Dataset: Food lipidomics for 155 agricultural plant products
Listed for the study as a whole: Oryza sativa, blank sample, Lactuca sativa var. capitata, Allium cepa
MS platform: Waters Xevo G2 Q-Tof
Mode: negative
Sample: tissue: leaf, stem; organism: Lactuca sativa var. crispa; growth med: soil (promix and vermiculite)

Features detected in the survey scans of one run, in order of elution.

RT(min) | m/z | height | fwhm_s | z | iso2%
9.14 | 670.463 | 3.7e2 | 2 | - | -
9.14 | 763.470 | 2.5e2 | 2 | - | -
9.15 | 938.529 | 2.1e2 | 3 | - | -
9.15 | 127.053 | 1.8e2 | 5 | - | -
9.15 | 134.038 | 1.7e2 | 4 | - | -
9.15 | 870.604 | 1.7e2 | 2 | - | -
9.16 | 322.710 | 1.8e2 | 4 | - | -
9.16 | 975.801 | 1.7e2 | 2 | - | -
9.16 | 735.468 | 1.6e2 | 2 | - | -
9.17 | 197.809 | 2.6e2 | 2 | - | -
9.17 | 148.054 | 1.7e2 | 6 | - | -
9.18 | 691.425 | 3.9e2 | 3 | - | -
9.18 | 670.453 | 4.2e2 | 3 | - | -
9.19 | 865.667 | 3.5e2 | 2 | - | -
9.19 | 698.483 | 1.9e2 | 3 | - | -
9.20 | 975.813 | 5.8e2 | 3 | - | -
9.20 | 150.063 | 1.7e2 | 2 | - | -
9.20 | 756.436 | 2.2e2 | 5 | - | -
9.20 | 109.040 | 6.4e2 | 2 | - | -
9.20 | 144.880 | 2.8e2 | 3 | - | -
9.21 | 829.714 | 7.0e2 | 2 | - | -
9.22 | 673.481 | 2.6e2 | 3 | - | -
9.22 | 937.539 | 2.4e2 | 2 | - | -
9.22 | 758.465 | 1.9e2 | 3 | - | -
9.22 | 180.841 | 7.4e2 | 8 | - | -
9.22 | 142.885 | 3.4e2 | 2 | - | -
9.22 | 158.976 | 7.0e2 | 14 | - | -
9.22 | 124.051 | 4.8e2 | 1 | - | -
9.22 | 734.456 | 3.5e2 | 1 | - | -
9.22 | 866.672 | 3.4e2 | 3 | - | -
9.22 | 322.713 | 2.1e2 | 1 | - | -
9.23 | 672.474 | 4.5e2 | 3 | - | -
9.23 | 793.400 | 2.2e2 | 2 | - | -
9.23 | 670.456 | 2.0e2 | 3 | - | -
9.24 | 694.454 | 6.0e2 | 3 | - | -
9.24 | 195.806 | 3.9e2 | 1 | - | -
9.24 | 182.840 | 1.8e2 | 4 | - | -
9.24 | 142.881 | 2.6e2 | 2 | - | -
9.25 | 197.810 | 3.9e2 | 2 | - | -
9.25 | 791.400 | 3.1e2 | 3 | - | -
9.25 | 842.592 | 1.7e2 | 2 | - | -
9.26 | 669.450 | 7.4e2 | 7 | - | -
9.26 | 199.808 | 3.0e2 | 2 | - | -
9.26 | 142.884 | 2.9e2 | 2 | - | -
9.26 | 865.686 | 1.7e2 | 4 | - | -
9.26 | 694.447 | 4.9e2 | 4 | - | -
9.27 | 937.556 | 2.3e2 | 2 | - | -
9.27 | 645.655 | 1.7e2 | 3 | - | -
9.27 | 699.489 | 2.0e2 | 1 | - | -
9.28 | 320.716 | 2.5e2 | 2 | - | -
9.28 | 137.032 | 1.8e2 | 2 | - | -
9.28 | 195.812 | 3.5e2 | 5 | - | -
9.28 | 106.041 | 2.6e2 | 5 | - | -
9.29 | 670.443 | 2.3e2 | 1 | - | -
9.29 | 166.061 | 1.8e2 | 2 | - | -
9.30 | 697.472 | 4.8e2 | 3 | - | -
9.30 | 138.025 | 1.6e2 | 3 | - | -
9.30 | 180.838 | 6.4e2 | 4 | - | -
9.30 | 976.812 | 4.0e2 | 2 | - | -
9.30 | 322.723 | 2.8e2 | 2 | - | -
9.30 | 106.046 | 2.5e2 | 1 | - | -
9.30 | 148.055 | 1.8e2 | 4 | - | -
9.31 | 139.009 | 4.2e2 | 1 | - | -
9.31 | 758.457 | 3.8e2 | 1 | - | -
9.31 | 1164.929 | 2.9e2 | 1 | - | -
9.32 | 691.433 | 4.0e2 | 7 | - | -
9.32 | 769.425 | 5.2e2 | 1 | - | -
9.32 | 691.422 | 3.2e2 | 3 | - | -
9.32 | 101.933 | 1.7e2 | 1 | - | -
9.33 | 870.625 | 3.5e2 | 2 | - | -
9.33 | 938.559 | 3.1e2 | 2 | - | -
9.33 | 842.594 | 2.1e2 | 1 | - | -
9.34 | 975.808 | 4.1e2 | 3 | - | -
9.35 | 134.039 | 3.1e2 | 3 | - | -
9.35 | 110.038 | 1.8e2 | 4 | - | -
9.36 | 106.040 | 2.8e2 | 2 | - | -
9.36 | 120.056 | 2.4e2 | 2 | - | -
9.37 | 729.428 | 2.6e2 | 4 | - | -
9.37 | 320.717 | 2.2e2 | 2 | - | -
9.37 | 195.811 | 3.4e2 | 2 | - | -
9.37 | 144.882 | 3.2e2 | 7 | - | -
9.37 | 691.439 | 3.0e2 | 2 | - | -
9.38 | 130.043 | 1.7e2 | 2 | - | -
9.38 | 699.491 | 1.8e2 | 2 | - | -
9.39 | 670.460 | 3.2e2 | 1 | - | -
9.39 | 791.426 | 2.5e2 | 3 | - | -
9.39 | 939.545 | 1.8e2 | 2 | - | -
9.40 | 692.446 | 2.1e2 | 2 | - | -
9.40 | 146.968 | 1.9e2 | 4 | - | -
9.40 | 696.469 | 7.4e2 | 6 | - | -
9.40 | 122.038 | 2.1e2 | 2 | - | -
9.41 | 937.535 | 4.2e2 | 3 | - | -
9.41 | 124.053 | 2.0e2 | 5 | - | -
9.41 | 121.041 | 1.7e2 | 2 | - | -
9.42 | 197.814 | 1.8e2 | 3 | - | -
9.43 | 672.474 | 4.2e2 | 2 | - | -
9.43 | 673.477 | 3.6e2 | 3 | - | -
9.44 | 130.041 | 2.4e2 | 2 | - | -
9.44 | 158.974 | 6.9e2 | 1 | - | -
9.45 | 670.451 | 4.5e2 | 2 | - | -
